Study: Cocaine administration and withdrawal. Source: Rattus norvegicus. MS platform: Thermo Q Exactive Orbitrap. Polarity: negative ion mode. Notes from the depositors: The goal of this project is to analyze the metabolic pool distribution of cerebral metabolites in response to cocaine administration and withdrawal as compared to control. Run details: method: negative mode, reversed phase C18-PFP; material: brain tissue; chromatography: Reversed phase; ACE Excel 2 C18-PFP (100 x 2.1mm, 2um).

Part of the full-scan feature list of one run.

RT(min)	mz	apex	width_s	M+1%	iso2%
5.80	492.4	1.1e4	3	-	-
5.80	894.2	1.1e4	2	-	-
5.80	969.1	1.1e4	7	-	-
5.80	172.5	1.0e4	4	-	-
5.80	881.6	9.6e3	7	-	-
5.80	414.5	8.7e3	3	-	-
5.80	704.8	8.4e3	7	-	-
5.80	520.6	6.9e3	2	-	-
5.80	792.9	6.6e3	3	-	-
5.80	418.6	3.2e4	3	-	-
5.80	459.5	3.0e4	4	-	-
5.80	826.3	2.1e4	4	-	-
5.80	848.6	1.7e4	14	-	-
5.80	501.3	1.5e4	7	-	-
5.80	406.4	1.5e4	3	-	-
5.80	691.7	1.4e4	4	-	-
5.80	895.0	1.3e4	4	-	-
5.80	683.3	1.3e4	4	57	-
5.80	994.2	1.3e4	3	-	-
5.80	963.8	1.3e4	5	-	-
5.80	946.0	1.2e4	5	-	-
5.80	420.5	8.6e3	4	-	-
5.80	947.5	8.5e3	4	-	-
5.80	727.7	8.4e3	7	-	-
5.80	461.5	8.2e3	2	-	-
5.80	851.3	7.5e3	5	-	-
5.80	962.1	7.1e3	5	-	-
5.80	820.3	7.0e3	3	-	-
5.80	943.4	6.9e3	3	-	-
5.80	604.6	6.4e3	3	-	-
5.80	523.4	5.7e3	7	-	-
5.81	631.0	1.5e4	4	-	-
5.81	931.2	1.5e4	14	-	-
5.81	882.7	1.4e4	5	-	-
5.81	607.1	1.3e4	10	-	-
5.81	677.4	1.3e4	14	-	-
5.81	910.0	1.1e4	5	-	-
5.81	228.7	1.0e4	10	-	-
5.81	769.7	6.6e3	2	-	-
5.81	480.6	6.0e3	2	-	-
5.82	915.2	1.8e4	8	-	-
5.82	853.5	1.7e4	2	-	-
5.82	918.3	1.2e4	5	-	-
5.82	844.0	1.1e4	8	-	-
5.82	921.5	9.5e3	9	-	-
5.82	473.0	8.9e3	4	-	-
5.82	551.6	7.7e3	4	-	-
5.82	666.7	7.7e3	5	-	-
5.82	740.6	6.8e3	4	-	-
5.82	892.8	6.8e3	6	-	-
5.83	692.5	3.4e4	6	-	-
5.83	861.5	2.6e4	2	-	-
5.83	899.2	2.2e4	4	-	-
5.83	818.4	1.8e4	7	-	-
5.83	700.8	1.3e4	3	-	-
5.83	922.5	1.1e4	6	-	-
5.83	205.1	1.1e4	3	-	-
5.83	973.3	1.0e4	8	94	-
5.83	732.6	1.0e4	8	-	-
5.83	983.9	9.1e3	10	-	-
5.83	822.8	9.0e3	6	-	-
5.83	996.9	8.9e3	6	-	-
5.83	704.0	8.1e3	2	-	-
5.83	356.6	7.8e3	6	-	-
5.83	308.5	7.4e3	3	-	-
5.83	537.5	5.9e3	4	-	-
5.83	544.3	5.8e3	2	-	-
5.83	980.9	2.5e4	6	-	-
5.83	184.1	2.5e4	4	-	-
5.83	352.2	1.7e4	3	-	-
5.83	827.6	1.7e4	7	-	-
5.83	393.2	1.5e4	5	-	-
5.83	943.8	1.2e4	3	-	-
5.83	978.9	1.2e4	7	-	-
5.83	339.4	1.1e4	7	-	-
5.83	829.8	1.1e4	4	-	-
5.83	443.5	9.7e3	4	-	-
5.83	314.2	9.3e3	4	-	-
5.83	369.0	5.8e3	3	-	-
5.84	291.3	2.1e4	2	-	-
5.84	872.8	1.9e4	4	-	-
5.84	668.8	1.2e4	3	-	-
5.84	805.4	1.1e4	8	-	-
5.84	977.3	1.0e4	4	-	-
5.84	623.9	9.6e3	7	-	-
5.84	804.6	8.4e3	3	-	-
5.84	982.9	8.1e3	5	-	-
5.84	381.4	6.9e3	4	-	-
5.85	914.2	1.9e4	4	-	-
5.85	630.7	1.6e4	16	-	-
5.85	896.4	1.4e4	5	-	-
5.85	939.1	1.4e4	4	-	-
5.85	845.4	1.0e4	4	-	-
5.85	846.5	9.7e3	5	-	-
5.85	975.4	9.7e3	3	-	-
5.85	839.6	8.4e3	5	-	-
5.85	707.5	8.4e3	6	-	-
5.85	656.1	8.1e3	2	-	-
5.85	711.6	8.1e3	3	-	-
5.85	822.0	7.5e3	3	-	-
5.85	731.6	2.3e4	10	-	-
5.85	966.1	1.5e4	2	-	-
5.85	962.4	1.0e4	2	68	-
5.85	429.2	1.0e4	3	-	-
5.85	668.4	8.5e3	3	-	-
5.85	749.7	7.7e3	5	67	-
5.85	556.2	7.6e3	2	-	-
5.85	699.6	7.4e3	5	-	-
5.85	441.3	7.2e3	8	-	-
5.85	816.5	6.5e3	4	-	-
5.85	820.8	6.2e3	3	-	-
5.85	677.9	6.1e3	6	-	-
5.85	870.4	6.1e3	4	-	-
5.86	892.3	2.1e4	9	-	-
5.86	993.9	1.3e4	5	-	-
5.86	957.0	1.0e4	5	-	-
5.86	771.9	9.8e3	8	-	-
5.86	340.8	9.6e3	4	-	-
5.86	271.3	6.1e3	3	-	-
5.86	784.6	5.4e3	9	-	-
5.87	808.5	1.8e4	3	83	-
5.87	867.3	1.1e4	5	-	-
5.87	695.3	1.0e4	9	-	-
5.87	341.3	1.0e4	8	-	-
5.87	794.5	1.0e4	5	-	-
5.87	866.3	1.0e4	3	-	-
5.87	354.9	9.1e3	2	-	-
5.87	964.5	8.7e3	3	-	-
5.87	625.6	7.6e3	3	-	-
5.87	880.4	7.2e3	7	-	-
5.87	865.3	6.6e3	3	-	-
5.87	449.5	6.4e3	2	-	-
5.87	971.1	5.7e3	3	-	-
5.88	729.7	2.6e4	5	70	-
5.88	903.2	2.5e4	13	-	-
5.88	789.6	2.2e4	8	-	-
5.88	747.6	1.8e4	6	-	-
5.88	979.9	1.5e4	3	-	-
5.88	957.8	1.4e4	3	-	-
5.88	550.6	1.4e4	6	-	-
5.88	924.1	1.4e4	5	88	-
5.88	634.6	1.2e4	20	-	-
5.88	923.1	1.1e4	4	-	-
5.88	881.2	1.1e4	4	-	-
5.88	669.3	1.1e4	6	-	-
5.88	985.4	9.7e3	2	-	-
5.88	992.9	9.4e3	3	-	-
5.88	951.2	7.6e3	5	-	-
5.88	990.7	7.3e3	3	-	-
5.88	956.7	7.1e3	6	-	-
5.88	452.5	6.9e3	4	-	-
5.88	746.8	6.0e3	2	-	-
5.88	639.5	5.7e3	3	-	-
5.88	698.5	5.7e3	6	-	-
5.88	928.2	1.8e4	12	-	-
5.88	952.3	1.2e4	3	-	-
5.88	852.6	1.1e4	7	-	-
5.88	667.5	9.6e3	3	-	-
5.88	643.7	8.0e3	2	-	-
5.88	708.4	6.4e3	9	-	-
5.88	597.5	5.6e3	4	-	-
5.89	356.9	3.4e4	4	30	-
5.89	788.5	2.0e4	8	-	-
5.89	656.8	1.5e4	4	-	-
5.89	940.5	1.2e4	4	-	-
5.89	683.7	9.6e3	3	-	-
5.89	752.6	7.8e3	5	-	-
5.89	868.2	7.7e3	3	-	-
5.89	308.8	7.1e3	3	-	-
5.89	974.4	7.0e3	3	-	-
5.89	596.3	7.0e3	3	-	-
5.89	967.3	6.8e3	6	-	-
5.89	158.2	6.8e3	8	-	-
5.89	754.5	5.7e3	2	-	-
5.90	891.4	3.5e4	7	-	-
5.90	741.9	2.0e4	3	-	-
5.90	811.7	1.8e4	2	-	-
5.90	790.6	1.6e4	13	-	-
5.90	619.6	1.5e4	4	-	-
5.90	680.1	9.7e3	3	-	-
5.90	908.4	9.6e3	7	-	-
5.90	678.8	9.5e3	7	-	-
5.90	635.8	8.9e3	5	-	-
5.90	921.2	8.8e3	3	-	-
5.90	950.1	8.5e3	6	-	-
5.90	749.6	8.0e3	10	-	-
5.90	969.9	8.0e3	6	-	-
5.90	934.5	7.8e3	6	-	-
5.90	992.3	7.1e3	6	-	-
5.90	399.4	6.9e3	3	-	-
5.90	798.4	6.5e3	4	-	-
5.90	807.2	6.3e3	5	-	-
5.90	739.7	6.1e3	3	-	-
5.90	757.5	5.7e3	4	-	-
5.90	476.5	5.6e3	9	-	-
5.90	417.3	1.7e4	2	-	-
5.90	673.6	1.2e4	4	-	-
5.90	864.6	1.2e4	8	-	-
5.90	998.6	1.1e4	4	-	-
5.90	955.6	1.1e4	4	-	-
5.90	684.6	1.0e4	6	-	-
5.90	390.5	9.6e3	2	-	-
5.90	987.9	8.1e3	2	-	-
5.90	360.4	7.9e3	4	-	-
5.90	671.3	7.5e3	8	-	-
5.90	626.2	7.0e3	4	-	-
5.90	769.9	6.3e3	3	-	-
5.90	155.1	5.7e3	6	-	-
5.90	467.4	5.6e3	5	-	-
5.91	595.7	2.3e4	3	-	-
5.91	898.0	2.1e4	5	-	-
5.91	872.9	1.7e4	3	-	-
5.91	404.4	1.4e4	5	-	-
5.91	909.6	1.3e4	3	-	-
5.91	929.5	1.3e4	3	-	-
5.91	893.2	1.3e4	6	64	-
5.91	803.6	1.0e4	7	-	-
5.91	935.4	9.1e3	4	-	-
5.91	751.9	8.1e3	6	-	-
5.91	995.2	7.8e3	4	-	-
5.91	712.6	7.7e3	9	-	-
5.91	181.0	7.4e3	5	-	-
5.91	723.6	6.3e3	2	-	-
5.91	614.4	6.3e3	4	-	-
5.91	376.4	6.1e3	2	-	-
5.91	598.5	5.4e3	3	-	-
5.92	582.1	3.1e4	2	-	-
5.92	886.2	1.8e4	6	-	-
5.92	748.6	1.7e4	4	-	-
5.92	704.5	1.3e4	5	-	-
5.92	473.4	1.2e4	5	-	-
5.92	986.0	1.0e4	7	-	-
5.92	967.9	9.8e3	6	-	-
5.92	814.3	8.8e3	8	-	-
5.92	996.1	8.0e3	15	-	-
5.92	440.4	8.0e3	5	-	-
5.92	375.3	6.6e3	6	-	-
5.92	493.6	6.2e3	4	-	-
5.92	337.4	3.0e4	2	23	-
5.92	368.4	2.6e4	3	40	-
5.92	693.4	2.4e4	22	-	-
5.92	914.6	1.6e4	9	-	-
5.92	687.9	1.6e4	2	-	-
5.92	959.7	1.4e4	5	-	-
5.92	866.5	1.2e4	4	-	-
5.92	420.6	1.2e4	3	-	-
5.92	250.5	1.0e4	7	-	-
5.92	429.2	8.5e3	3	-	-
5.92	997.9	5.4e3	10	-	-
5.93	690.2	2.1e4	5	-	-
5.93	115.0	1.8e4	28	-	-
5.93	849.0	1.5e4	4	-	-
5.93	382.2	1.2e4	3	-	-
5.93	895.5	1.1e4	5	-	-
5.93	676.8	8.8e3	13	-	-
5.93	557.6	8.8e3	5	-	-
5.93	993.6	6.1e3	3	-	-
5.93	854.2	5.8e3	2	-	-
5.94	913.7	1.4e4	7	-	-
5.94	680.6	1.2e4	3	-	-
5.94	794.8	1.1e4	3	-	-
5.94	552.6	9.4e3	4	-	-
5.94	383.5	9.3e3	3	-	-
5.94	880.3	7.9e3	3	-	-
5.94	658.7	7.9e3	10	-	-
5.94	310.5	7.6e3	6	-	-
5.95	556.0	3.1e4	2	-	-
5.95	570.1	2.9e4	2	23	-
5.95	863.2	2.6e4	5	-	-
5.95	309.3	1.9e4	3	-	-
5.95	840.5	1.6e4	3	-	-
5.95	905.9	1.3e4	4	-	-
5.95	885.5	1.3e4	3	-	-
5.95	241.3	1.2e4	3	-	-
5.95	85.0	1.2e4	5	-	-
5.95	909.0	1.1e4	3	-	-
5.95	951.8	1.1e4	6	-	-
5.95	945.7	1.1e4	4	-	-
5.95	732.1	1.1e4	3	-	-
5.95	583.6	1.0e4	4	-	-
5.95	745.5	1.0e4	19	-	-
5.95	855.9	9.5e3	14	-	-
5.95	969.6	8.7e3	2	-	-
5.95	816.3	8.1e3	6	-	-
5.95	562.8	7.4e3	4	-	-
5.95	239.2	7.3e3	6	-	-
5.95	637.8	7.3e3	8	-	-
5.95	770.7	6.9e3	5	-	-
5.95	984.2	6.2e3	5	-	-
5.95	495.6	5.7e3	5	-	-
5.95	507.5	5.6e3	12	-	-
5.95	396.6	3.2e4	3	-	-
5.95	606.2	1.5e4	10	-	-
5.95	674.7	1.2e4	8	-	-
5.95	251.2	1.1e4	4	-	-
5.95	797.6	1.1e4	1	-	-
5.95	249.2	9.7e3	11	-	-
5.95	884.2	9.3e3	3	-	-
5.95	764.6	8.4e3	13	-	-
5.95	755.7	6.2e3	10	-	-
5.96	791.6	1.6e4	2	-	-
5.96	943.1	1.3e4	3	-	-
5.96	954.9	1.2e4	2	-	-
5.96	927.5	1.1e4	2	-	-
5.96	920.9	8.1e3	4	-	-
5.96	451.5	7.3e3	6	-	-
5.96	721.6	6.2e3	7	-	-
5.97	607.0	2.8e4	24	-	-
5.97	353.1	2.5e4	3	-	-
5.97	631.7	1.6e4	6	-	-
5.97	705.9	1.6e4	7	-	-
5.97	883.5	1.4e4	8	-	-
5.97	950.6	1.1e4	6	-	-
5.97	957.0	1.1e4	3	-	-
5.97	975.2	8.3e3	5	-	-
5.97	628.7	6.5e3	6	-	-
5.97	603.7	6.2e3	3	-	-
5.97	887.5	3.5e4	14	-	-
5.97	759.1	2.9e4	4	-	-
5.97	883.0	1.4e4	8	-	-
5.97	918.4	1.3e4	6	-	-
5.97	910.8	1.3e4	3	-	-
5.97	811.5	1.3e4	3	-	-
5.97	836.0	1.3e4	6	-	-
5.97	907.8	1.3e4	3	-	-
5.97	732.4	1.3e4	5	-	-
5.97	658.0	8.1e3	5	-	-
5.97	585.1	8.0e3	10	-	-
5.97	655.7	7.8e3	6	-	-
5.97	600.6	7.4e3	8	-	-
5.97	165.0	5.5e3	5	-	-
5.98	976.2	2.6e4	3	46	-
5.98	686.6	1.4e4	3	-	-
5.98	681.9	1.4e4	6	-	-
5.98	955.5	1.2e4	5	-	-
5.98	922.2	1.2e4	5	-	-
5.98	879.5	1.1e4	2	-	-
5.98	999.1	9.9e3	8	-	-
5.98	360.5	8.4e3	6	-	-
5.98	617.6	6.1e3	2	-	-
5.98	512.4	5.6e3	5	-	-
5.99	378.1	3.1e4	2	-	-
5.99	890.8	2.6e4	3	-	-
5.99	91.0	2.3e4	14	-	-
5.99	910.1	2.1e4	5	-	-
5.99	299.3	1.7e4	2	-	-
5.99	418.5	1.5e4	3	-	-
5.99	870.8	1.1e4	8	-	-
5.99	550.0	9.7e3	6	-	-
5.99	375.2	9.7e3	3	-	-
5.99	411.4	8.0e3	4	-	-
5.99	437.3	7.1e3	5	-	-
5.99	419.5	2.5e4	3	-	-
5.99	966.9	2.5e4	2	-	-
5.99	653.4	1.6e4	3	-	-
5.99	820.3	1.5e4	5	-	-
5.99	859.4	1.5e4	8	-	-
5.99	601.5	1.3e4	8	-	-
5.99	394.4	1.1e4	4	-	-
5.99	896.0	1.1e4	4	-	-
5.99	595.2	1.0e4	5	-	-
5.99	908.8	9.5e3	3	-	-
5.99	625.8	8.0e3	3	-	-
5.99	994.3	7.7e3	5	-	-
5.99	756.6	6.5e3	3	-	-
5.99	273.2	6.5e3	3	-	-
5.99	865.2	5.8e3	5	-	-
5.99	769.9	5.6e3	2	-	-
6.00	679.3	2.2e4	3	-	-
6.00	804.3	2.0e4	11	70	-
6.00	911.9	1.5e4	4	-	-
6.00	282.4	1.5e4	15	-	-
6.00	633.8	1.5e4	8	-	-
6.00	811.7	1.2e4	3	-	-
6.00	817.5	1.2e4	7	-	-
6.00	895.2	1.1e4	3	-	-
6.00	990.7	9.8e3	5	-	-
6.00	668.6	8.6e3	4	-	-
6.00	942.3	8.5e3	4	-	-
6.00	702.7	5.8e3	3	-	-
6.01	730.7	1.9e4	4	-	-
6.01	228.8	1.6e4	1	-	-
6.01	882.4	1.5e4	7	-	-
6.01	225.2	1.4e4	10	-	-
6.01	519.6	1.3e4	4	43	-
6.01	724.6	1.3e4	8	-	-
6.01	925.1	1.2e4	5	94	-
6.01	991.7	1.1e4	12	-	-
6.01	563.0	8.2e3	4	-	-
6.01	189.1	6.1e3	3	-	-
6.01	899.1	2.8e4	4	-	-
6.01	595.6	2.1e4	4	-	-
6.01	913.1	1.9e4	6	-	-
6.01	961.0	1.5e4	2	-	-
6.01	566.2	1.3e4	2	-	-
6.01	932.6	1.2e4	6	78	-
6.01	609.2	1.1e4	5	-	-
6.01	580.8	9.4e3	5	-	-
6.01	983.1	8.5e3	3	-	-
6.01	771.3	8.4e3	1	-	-
